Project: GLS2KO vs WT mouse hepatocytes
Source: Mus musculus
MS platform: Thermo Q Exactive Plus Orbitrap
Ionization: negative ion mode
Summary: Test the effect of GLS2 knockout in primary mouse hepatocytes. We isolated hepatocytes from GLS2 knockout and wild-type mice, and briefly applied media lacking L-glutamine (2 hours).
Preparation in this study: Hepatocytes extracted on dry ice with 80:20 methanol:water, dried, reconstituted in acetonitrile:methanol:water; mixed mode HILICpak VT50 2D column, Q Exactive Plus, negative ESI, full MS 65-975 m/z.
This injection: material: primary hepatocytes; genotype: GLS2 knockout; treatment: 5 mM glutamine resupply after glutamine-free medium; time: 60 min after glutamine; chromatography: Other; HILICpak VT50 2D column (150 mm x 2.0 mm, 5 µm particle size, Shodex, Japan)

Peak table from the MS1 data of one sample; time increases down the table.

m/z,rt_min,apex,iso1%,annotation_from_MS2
341.9225,22.36,4.3e6,5,
355.9382,22.36,7.2e5,6,
301.9478,22.36,4.6e5,5,
254.8173,22.36,4.2e5,-,
96.9605,22.39,8.6e5,-,
224.8820,22.43,1.8e6,-,
164.9570,22.43,6.4e5,-,
98.9737,22.43,4.4e5,-,
126.7586,22.43,4.4e5,-,
96.8718,22.43,4.3e5,-,
96.9696,22.48,4.8e7,0,
194.9465,22.48,1.8e7,-,
292.9234,22.48,2.4e6,0,
196.9508,22.48,2.9e5,-,
97.0672,22.50,4.8e5,-,
127.0511,22.50,4.7e5,-,
92.0254,22.52,1.2e6,-,C4H2N3-
78.9590,22.56,8.7e6,-,
98.9490,22.58,2.3e7,-,
176.9360,22.58,1.2e7,-,
100.9460,22.58,8.0e6,-,
380.7144,22.58,6.9e6,-,
314.9055,22.58,1.7e6,-,
412.8827,22.58,1.3e6,-,
96.9606,22.58,1.2e6,-,
216.9285,22.58,9.5e5,-,
158.9254,22.58,3.3e5,-,
198.9179,22.58,3.0e5,-,
532.8408,22.58,2.7e5,-,
126.7586,22.59,3.6e5,-,
96.8718,22.59,3.3e5,-,
188.9055,22.62,4.0e5,-,
96.9605,22.78,7.5e5,-,
126.7587,22.84,3.1e5,-,
313.9664,22.85,6.7e5,-,
268.9832,22.95,1.2e6,-,
171.0064,23.04,4.2e6,-,
299.9507,23.04,1.5e6,4,
165.0193,23.21,5.3e5,8,
145.0506,23.22,1.1e6,5,C6H9O4-
117.0194,23.22,9.1e5,4,C4H5O4-
147.0299,23.22,6.1e5,3,
131.0349,23.22,3.8e5,5,
127.0509,23.35,2.8e5,-,
371.9332,23.40,7.4e6,6,
343.9771,23.40,6.4e5,5,
270.8122,23.40,4.5e5,-,
126.7588,23.40,3.8e5,-,
126.9050,23.59,6.7e7,-,
100.9461,23.59,3.1e6,-,
127.0511,23.67,4.7e5,-,
126.7586,23.67,4.7e5,-,
75.0087,23.72,5.0e6,-,
161.0456,23.72,3.6e5,-,C6H9O5-
133.0142,23.95,2.6e7,0,
115.0037,23.95,1.9e6,4,
134.0175,23.95,1.2e6,1,
89.0244,23.95,6.7e5,4,
260.9264,23.95,4.7e5,-,
282.9085,23.95,4.4e5,-,
127.0511,23.95,3.4e5,-,
126.7585,23.97,3.0e5,-,
126.7587,24.18,5.3e5,-,
127.0510,24.18,3.9e5,-,
323.0289,24.21,5.3e5,-,
126.7593,24.35,2.8e5,-,
188.0565,24.36,5.8e5,-,N-acetyl-dl-glutamic acid; C7H11NO5 [M-H]-
96.9696,24.39,3.8e5,-,
127.0508,24.40,5.3e5,-,
126.7587,24.40,4.2e5,-,
127.0514,24.42,3.5e5,-,
127.0511,24.63,4.9e5,-,
126.7586,24.63,4.4e5,-,
127.0510,24.76,3.2e5,-,
85.0044,24.89,2.5e6,-,C2HN2O2-
91.0037,24.91,3.3e5,-,
126.7587,24.92,3.8e5,-,
69.0094,24.94,5.8e5,-,
248.8433,24.95,1.1e6,-,
250.8403,24.95,3.6e5,-,
126.7592,25.00,3.3e5,-,
127.0512,25.07,5.0e5,-,
276.7993,25.17,7.3e6,-,
126.7586,25.18,4.8e5,-,
127.0510,25.20,5.3e5,-,
75.0087,25.24,4.6e6,-,
126.7586,25.32,3.3e5,-,
127.0511,25.35,5.3e5,-,
126.7586,25.35,3.6e5,-,
126.7594,25.36,3.1e5,-,
127.0515,25.38,4.0e5,-,
127.0511,25.60,3.6e5,-,
100.9461,25.73,2.1e6,-,
346.0562,25.74,1.3e6,9,
100.9461,25.81,2.2e6,-,
127.0509,25.81,4.3e5,-,
126.7587,25.84,3.7e5,-,
126.7594,25.91,3.4e5,-,
112.9857,26.08,3.8e6,-,
96.9696,26.08,5.6e5,-,
